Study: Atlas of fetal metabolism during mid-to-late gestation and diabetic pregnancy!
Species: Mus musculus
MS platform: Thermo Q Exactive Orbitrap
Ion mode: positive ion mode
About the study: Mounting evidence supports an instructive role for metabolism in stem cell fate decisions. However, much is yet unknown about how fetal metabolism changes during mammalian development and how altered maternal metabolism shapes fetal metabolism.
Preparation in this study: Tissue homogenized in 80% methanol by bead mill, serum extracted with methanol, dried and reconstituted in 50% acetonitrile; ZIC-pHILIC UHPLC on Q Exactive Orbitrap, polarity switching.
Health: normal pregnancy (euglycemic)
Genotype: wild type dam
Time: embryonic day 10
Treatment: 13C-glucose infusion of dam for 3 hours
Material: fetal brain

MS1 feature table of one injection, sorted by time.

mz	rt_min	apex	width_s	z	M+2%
228.9505	18.47	1.1e4	213	-	-
106.9718	18.47	7.6e3	174	-	-
220.9249	18.47	7.4e3	181	-	-
180.9638	18.47	6.9e3	164	-	-
296.0507	18.47	6.7e3	164	-	-
274.9356	18.47	6.6e3	75	-	-
232.1173	18.47	4.7e3	22	-	-
138.0704	18.47	4.3e3	40	-	-
164.9299	18.53	2.3e4	111	-	-
223.9540	18.53	8.9e3	213	-	-
188.9414	18.53	7.8e3	247	-	-
177.0545	18.53	4.4e3	93	-	-
230.1742	18.53	4.1e3	33	-	-
200.9506	18.53	3.7e3	32	-	-
118.0820	18.53	3.5e3	36	-	-
212.1749	18.59	4.6e4	47	-	-
212.0566	18.59	1.4e4	50	-	-
422.8631	18.59	8.4e3	188	-	-
187.9447	18.59	7.0e3	195	-	-
340.0405	18.59	4.6e3	50	-	-
131.0814	18.59	4.0e3	29	-	-
100.0397	18.65	5.4e3	300	-	-
171.1716	18.65	5.0e3	32	-	-
215.0761	18.65	4.2e3	83	-	-
262.9377	18.71	7.3e3	275	-	-
201.9727	18.71	6.3e3	275	-	-
240.1706	18.71	3.9e3	25	-	-
222.9207	18.77	5.5e3	107	-	-
127.0753	18.77	4.3e3	29	-	-
296.9254	18.83	2.2e4	295	-	-
359.9212	18.83	9.2e3	275	-	-
212.1190	18.83	7.2e3	72	-	-
200.1642	18.83	5.3e3	227	-	-
198.0165	18.83	4.2e3	54	-	-
224.9408	18.83	4.2e3	32	-	-
279.0926	18.83	4.0e3	29	-	-
103.0869	18.83	3.6e3	22	-	-
239.9320	18.89	5.8e3	195	-	-
285.1993	18.89	4.9e3	128	-	-
156.9904	18.89	4.9e3	46	-	-
232.1176	18.89	4.2e3	54	-	-
286.2008	18.89	4.1e3	68	-	-
200.2011	18.89	3.6e3	32	-	-
384.9045	18.95	6.7e3	272	-	-
212.0692	18.95	5.4e3	54	-	-
214.9389	18.95	3.6e3	21	-	-
235.1170	19.01	5.9e3	308	-	-
99.0557	19.01	4.9e3	154	-	-
187.1439	19.01	4.7e3	47	-	-
133.0971	19.01	4.4e3	57	-	-
342.1692	19.01	3.7e3	32	-	-
203.9555	19.07	3.0e4	289	-	-
180.1016	19.07	4.7e3	100	-	-
138.0662	19.07	4.4e3	133	-	-
161.9986	19.13	5.7e3	188	-	-
212.0494	19.13	5.1e3	36	-	-
219.9888	19.13	5.0e3	260	-	-
206.1023	19.13	4.6e3	72	-	-
172.1693	19.13	4.2e3	46	-	-
212.0520	19.19	1.3e4	79	-	-
118.1006	19.19	5.9e3	82	-	-
111.0807	19.19	3.9e3	29	-	-
145.0858	19.19	3.6e3	18	-	-
76.0399	19.25	2.4e4	334	-	-
330.2012	19.25	4.2e3	82	-	-
219.9825	19.30	3.3e4	289	-	-
212.0587	19.30	3.2e4	46	-	-
142.0054	19.30	2.0e4	289	-	-
280.9832	19.30	6.9e3	254	-	-
212.1147	19.37	8.4e3	136	-	-
274.9588	19.37	7.5e3	275	-	-
118.0727	19.37	5.3e3	43	-	-
299.9557	19.37	4.4e3	141	-	-
104.0427	19.37	4.0e3	43	-	-
161.0499	19.42	5.2e3	189	-	-
147.0762	19.42	4.7e3	118	-	-
220.1772	19.42	4.1e3	21	-	-
135.0803	19.42	3.8e3	32	-	-
264.9333	19.42	3.7e3	14	-	-
217.9497	19.49	9.6e3	275	-	-
171.1721	19.49	5.6e3	28	-	-
428.2745	19.49	4.5e3	50	-	-
400.8810	19.49	4.2e3	92	-	-
288.1951	19.49	3.9e3	32	-	-
242.9992	19.55	5.4e3	160	-	-
340.0282	19.55	4.6e3	75	-	-
171.1203	19.55	4.5e3	254	-	-
297.9594	19.60	2.8e4	302	-	-
212.0735	19.60	1.0e4	117	-	-
258.1562	19.60	6.8e3	289	-	-
313.9541	19.60	4.5e3	134	-	-
212.1256	19.67	2.4e4	25	-	-
240.1703	19.67	4.7e3	74	-	-
187.1439	19.67	4.5e3	78	-	-
237.0008	19.72	4.8e3	134	-	-
164.1280	19.72	4.7e3	158	-	-
103.0869	19.72	4.4e3	18	-	-
321.9119	19.78	5.9e3	202	-	-
133.0971	19.78	4.3e3	46	-	-
224.9409	19.78	3.9e3	35	-	-
200.9506	19.78	3.7e3	21	-	-
212.1280	19.84	4.4e4	63	-	-
212.0155	19.84	3.7e4	82	-	-
198.0967	19.84	4.8e3	60	-	-
206.1023	19.84	4.7e3	189	-	-
104.0991	19.84	4.5e3	46	-	-
370.2328	19.90	4.3e3	32	-	-
253.9662	20.01	4.7e3	113	-	-
152.0704	20.01	4.0e3	89	-	-
392.2863	20.01	3.9e3	77	-	-
200.1834	20.07	6.0e3	311	-	-
360.9015	20.07	5.6e3	163	-	-
198.1233	20.07	5.2e3	217	-	-
331.9435	20.07	4.8e3	113	-	-
153.9576	20.07	4.8e3	35	-	-
328.9776	20.07	4.4e3	32	-	-
151.0864	20.07	4.0e3	32	-	-
212.0619	20.13	4.2e4	24	-	-
118.0724	20.13	5.0e3	14	-	-
162.0704	20.19	1.1e4	338	-	-
218.9839	20.19	9.8e3	278	-	-
177.9934	20.19	7.2e3	275	-	-
275.9560	20.19	4.9e3	91	-	-
419.8914	20.19	4.2e3	82	-	-
342.1692	20.19	3.8e3	24	-	-
144.0428	20.31	6.2e3	290	-	-
278.9275	20.31	5.7e3	163	-	-
166.0643	20.37	2.2e4	310	-	-
437.9240	20.37	7.7e3	253	-	-
437.8980	20.37	6.4e3	260	-	-
545.9980	20.37	4.7e3	106	-	-
205.1181	20.37	4.5e3	52	-	-
212.1365	20.43	1.3e4	158	-	-
240.0477	20.43	6.2e3	272	-	-
112.0759	20.43	5.1e3	146	-	-
99.0557	20.43	4.2e3	46	-	-
88.0583	20.43	3.6e3	49	-	-
257.9668	20.48	6.8e3	264	-	-
251.9777	20.54	2.3e4	291	-	-
145.0187	20.54	1.8e4	321	-	-
203.0063	20.54	1.3e4	275	-	-
258.9280	20.54	5.1e3	261	-	-
378.8734	20.54	4.7e3	95	-	-
175.9898	20.54	4.6e3	53	-	-
172.1693	20.54	4.2e3	116	-	-
160.1079	20.54	3.8e3	24	-	-
273.9595	20.60	5.5e4	292	-	-
199.9958	20.60	2.4e4	278	-	-
274.9434	20.60	1.6e4	292	-	-
199.9798	20.60	1.1e4	267	-	-
180.0026	20.60	8.9e3	239	-	-
275.9775	20.60	5.6e3	226	-	-
235.9773	20.60	5.6e3	177	-	-
260.9426	20.60	5.4e3	157	-	-
212.0594	20.66	4.6e4	60	-	-
180.0442	20.66	3.3e4	313	-	-
163.0292	20.66	2.1e4	311	-	-
271.1428	20.66	1.2e4	49	-	-
155.9900	20.66	7.5e3	282	-	-
138.0704	20.66	6.1e3	214	-	-
198.0165	20.66	5.3e3	171	-	-
271.2262	20.66	4.5e3	102	-	-
111.0807	20.66	3.8e3	39	-	-
212.0158	20.72	2.9e4	14	-	-
538.8382	20.72	5.2e3	98	-	-
251.9929	20.72	4.9e3	154	-	-
135.0803	20.72	3.8e3	71	-	-
193.1432	20.72	3.5e3	32	-	-
212.0746	20.78	1.1e4	108	-	-
279.1009	20.78	5.9e3	318	-	-
104.0990	20.78	3.9e3	81	-	-
212.0111	20.84	4.4e4	17	-	-
152.0703	20.84	4.6e3	32	-	-
232.1177	20.84	4.6e3	77	-	-
139.0752	20.84	4.1e3	18	-	-
201.1481	20.84	3.8e3	35	-	-
222.9459	20.90	8.8e3	278	-	-
462.1454	20.90	5.8e3	318	-	-
156.1382	20.90	3.7e3	80	-	-
254.0630	20.90	3.6e3	39	-	-
215.9733	20.95	1.6e4	278	-	-
294.0246	20.95	7.6e3	267	-	-
319.9290	20.95	5.0e3	198	-	-
141.0656	20.95	4.0e3	74	-	-
220.1772	21.01	4.4e3	71	-	-
286.2008	21.01	4.0e3	131	-	-
115.0949	21.01	3.4e3	21	-	-
112.0759	21.07	4.1e3	32	-	-
212.0680	21.13	5.6e3	28	-	-
155.1176	21.13	4.3e3	59	-	-
198.0008	21.19	3.4e4	282	-	-
245.0195	21.19	1.0e4	250	-	-
217.0066	21.19	5.8e3	239	-	-
450.0098	21.19	5.7e3	214	-	-
199.0142	21.19	4.9e3	268	-	-
340.0279	21.19	4.5e3	60	-	-
124.0411	21.24	1.3e4	274	-	-
216.0477	21.24	1.2e4	275	-	-
212.1153	21.24	1.2e4	80	-	-
212.0717	21.24	1.1e4	35	-	-
196.9667	21.24	1.1e4	282	-	-
118.0525	21.24	5.9e3	52	-	-
243.1370	21.24	4.0e3	21	-	-
188.1755	21.30	3.3e4	105	-	-
212.0110	21.36	5.0e4	73	-	-
212.0624	21.36	4.6e4	87	-	-
178.9685	21.36	1.4e4	278	-	-
240.9976	21.36	1.0e4	214	-	-
171.0888	21.36	5.0e3	87	-	-
174.0759	21.36	4.1e3	70	-	-
138.0661	21.36	3.8e3	35	-	-
197.0167	21.42	8.6e4	292	-	-
120.0237	21.42	1.5e4	314	-	-
300.9226	21.42	1.2e4	275	-	-
277.9570	21.42	1.2e4	284	-	-
259.9623	21.42	7.8e3	268	-	-
282.9246	21.42	6.4e3	257	-	-
347.9806	21.42	5.7e3	157	-	-
415.9154	21.42	4.7e3	164	-	-
151.0865	21.42	4.5e3	39	-	-
111.0807	21.42	4.4e3	18	-	-
187.1439	21.42	3.8e3	35	-	-
196.1177	21.48	7.0e3	338	-	-
352.9367	21.48	4.4e3	45	-	-
154.0860	21.48	4.3e3	87	-	-
189.1787	21.48	3.8e3	39	-	-
212.1269	21.54	5.1e4	28	-	-
263.9600	21.54	6.2e3	225	-	-
206.1387	21.54	5.5e3	307	-	-
331.9435	21.54	4.2e3	80	-	-
240.1703	21.54	4.0e3	28	-	-
139.0292	21.59	1.1e4	246	-	-
419.9144	21.59	9.7e3	235	-	-
341.9372	21.59	6.2e3	232	-	-
174.1599	21.59	5.9e3	98	-	-
188.0917	21.59	5.8e3	307	-	-
278.9274	21.59	4.3e3	73	-	-
235.9774	21.65	4.9e3	59	-	-
110.0603	21.65	4.6e3	56	-	-
299.3048	21.65	4.1e3	38	-	-
212.0598	21.71	4.7e4	31	-	-
115.0949	21.71	4.0e3	63	-	-
233.9672	21.77	1.7e4	277	-	-
125.0379	21.77	1.4e4	317	-	-
375.9244	21.77	7.5e3	221	-	-
165.0703	21.77	7.4e3	307	-	-
118.0727	21.77	5.1e3	122	-	-
84.0449	21.77	4.9e3	171	-	-
104.0428	21.77	4.1e3	24	-	-
87.0445	21.77	3.6e3	32	-	-
119.0397	21.82	1.3e5	317	-	-
123.0404	21.82	1.0e5	324	-	-
195.9826	21.82	3.5e4	282	-	-
274.9933	21.82	2.9e4	291	-	-
174.0132	21.82	8.3e3	243	-	-
215.1021	21.82	5.9e3	235	-	-
147.0762	21.82	4.5e3	143	-	-
360.9016	21.82	4.4e3	42	-	-
101.0713	21.82	3.9e3	31	-	-
156.0025	21.88	1.3e4	265	-	-
143.0302	21.88	8.2e3	221	-	-
111.0807	21.88	4.3e3	24	-	-
161.9987	21.88	3.8e3	38	-	-
139.9820	21.88	3.7e3	59	-	-
212.1760	21.94	6.4e4	136	-	-
161.0919	21.94	5.0e3	214	-	-
141.0656	21.94	4.1e3	52	-	-
212.1053	22.00	3.8e4	304	-	-
269.0040	22.00	1.5e4	252	-	-
212.0549	22.00	1.4e4	34	-	-
260.9970	22.00	1.2e4	257	-	-
403.9370	22.00	1.2e4	235	-	-
162.0452	22.00	1.1e4	249	-	-
116.0021	22.00	7.1e3	286	-	-
118.0057	22.00	6.8e3	261	-	-
304.9861	22.00	6.1e3	203	-	-
286.2007	22.00	4.5e3	31	-	-
288.1951	22.00	4.1e3	66	-	-
250.9937	22.06	4.3e4	277	-	-
142.0517	22.06	7.1e3	282	-	-
196.0392	22.06	5.0e3	168	-	-
104.0992	22.06	4.8e3	38	-	-
186.0358	22.06	4.2e3	62	-	-
174.0008	22.12	2.9e4	278	-	-
212.1174	22.12	8.2e3	38	-	-
219.9709	22.12	8.2e3	250	-	-
100.0247	22.12	6.8e3	286	-	-
125.0194	22.12	5.7e3	232	-	-
173.0168	22.17	3.7e4	264	-	-
121.0189	22.17	2.5e4	257	-	-
247.9826	22.17	2.1e4	257	-	-
140.9970	22.17	1.8e4	264	-	-
143.0483	22.17	9.6e3	300	-	-
453.9021	22.17	9.0e3	256	-	-
337.9398	22.17	9.0e3	267	-	-
140.0211	22.17	7.3e3	296	-	-
183.0271	22.17	4.5e3	52	-	-
164.1280	22.17	4.4e3	42	-	-
370.2327	22.17	4.2e3	31	-	-
131.0814	22.17	4.1e3	115	-	-
203.9933	22.23	1.1e4	253	-	-
167.0465	22.23	1.1e4	264	-	-
191.0273	22.29	4.9e3	157	-	-
188.0241	22.34	5.3e3	136	-	-
96.0240	22.34	3.5e3	17	-	-
95.0400	22.41	1.4e4	192	-	-
282.9725	22.41	1.1e4	174	-	-
212.0750	22.41	1.1e4	31	-	-
325.9598	22.41	1.0e4	243	-	-
281.9699	22.41	7.9e3	250	-	-
180.0864	22.41	7.0e3	278	-	-
335.9062	22.41	5.6e3	253	-	-
164.0245	22.41	5.6e3	126	-	-
253.9660	22.41	4.5e3	31	-	-
319.9293	22.41	4.1e3	31	-	-
306.9278	22.41	3.9e3	21	-	-
135.0666	22.46	3.6e4	234	-	-
195.9771	22.46	1.1e4	146	-	-
118.0523	22.46	5.1e3	28	-	-
171.0533	22.46	4.5e3	28	-	-
213.0152	22.46	4.1e3	17	-	-
312.9997	22.52	9.3e3	232	-	-
159.0075	22.52	7.6e3	164	-	-
82.0143	22.52	7.2e3	282	-	-
124.0039	22.52	7.2e3	278	-	-
143.0108	22.52	4.1e3	49	-	-
256.9752	22.52	3.9e3	21	-	-
166.0460	22.58	9.5e4	282	-	-
182.0235	22.58	6.7e4	289	-	-
141.0508	22.58	5.8e4	300	-	-
137.0808	22.58	4.8e3	307	-	-
224.0755	22.58	4.8e3	101	-	-
139.0178	22.64	1.6e5	306	-	-
212.1753	22.64	6.0e4	109	-	-
97.9917	22.64	4.5e4	296	-	-
197.0086	22.64	2.2e4	235	-	-
136.9497	22.64	2.0e4	285	-	-
239.9637	22.64	1.9e4	260	-	-
96.9577	22.64	1.6e4	289	-	-
168.0436	22.64	1.4e4	296	-	-
304.9362	22.64	1.2e4	264	-	-
223.9860	22.64	1.1e4	214	-	-
180.0616	22.64	9.4e3	242	-	-
220.9191	22.64	7.8e3	271	-	-
183.0979	22.64	6.2e3	282	-	-
212.9854	22.64	5.3e3	199	-	-
237.0009	22.64	4.1e3	52	-	-
217.0817	22.64	3.6e3	24	-	-
164.0667	22.69	1.5e5	313	1	-
122.0064	22.69	5.3e4	289	1	-
137.9837	22.69	5.3e4	285	-	-
275.0904	22.69	2.3e4	230	-	-
291.0680	22.69	2.3e4	209	-	-
163.0327	22.69	2.1e4	292	-	-
290.0340	22.69	1.9e4	241	-	-
157.0283	22.69	1.6e4	281	-	-
130.0499	22.69	1.1e4	313	-	-
261.9455	22.69	9.1e3	275	-	-
198.0968	22.69	8.7e3	139	-	-
284.9875	22.69	8.5e3	232	-	-
195.9738	22.69	7.9e3	275	-	-
267.9761	22.69	6.1e3	221	-	-
78.9562	22.69	5.8e3	38	-	-
178.9927	22.69	5.2e3	122	-	-
212.1258	22.75	3.4e4	34	-	-
274.0564	22.75	2.0e4	277	-	-
212.0331	22.75	1.3e4	44	-	-
212.1345	22.75	1.0e4	41	-	-
257.1528	22.80	7.6e4	299	-	-
212.0864	22.80	5.7e4	72	-	-
339.2636	22.80	3.3e4	20	-	-
212.0810	22.80	2.2e4	274	-	-
428.2747	22.80	1.5e4	24	-	-
126.0526	22.80	1.4e4	14	-	-
212.1159	22.80	1.3e4	41	-	-
202.0683	22.80	1.2e4	38	-	-
432.2373	22.86	1.6e5	24	1	-
212.0842	22.86	5.5e4	341	-	-
209.0687	22.86	4.1e4	34	-	-
284.1962	22.86	4.0e4	139	-	-
351.9366	22.86	3.9e4	281	-	-
213.0944	22.86	3.8e4	34	-	-
304.2476	22.86	3.7e4	24	-	-
288.2528	22.86	3.3e4	20	-	-
315.2525	22.86	3.1e4	20	-	-
318.2996	22.86	2.9e4	20	-	-
258.2060	22.86	2.6e4	24	-	-
375.9366	22.86	2.5e4	30	-	-
374.9025	22.86	2.3e4	298	-	-
86.0605	22.86	2.1e4	51	-	-
212.1084	22.86	1.9e4	142	-	-
394.3520	22.86	1.9e4	17	-	-
262.2373	22.86	1.8e4	20	-	-
373.9444	22.86	1.8e4	30	-	-
212.0530	22.86	1.7e4	37	-	-
173.1283	22.86	1.7e4	170	-	-
212.1319	22.86	1.6e4	17	-	-
350.3258	22.86	1.6e4	20	-	-
212.1371	22.86	1.5e4	96	-	-
306.2996	22.86	1.5e4	20	-	-
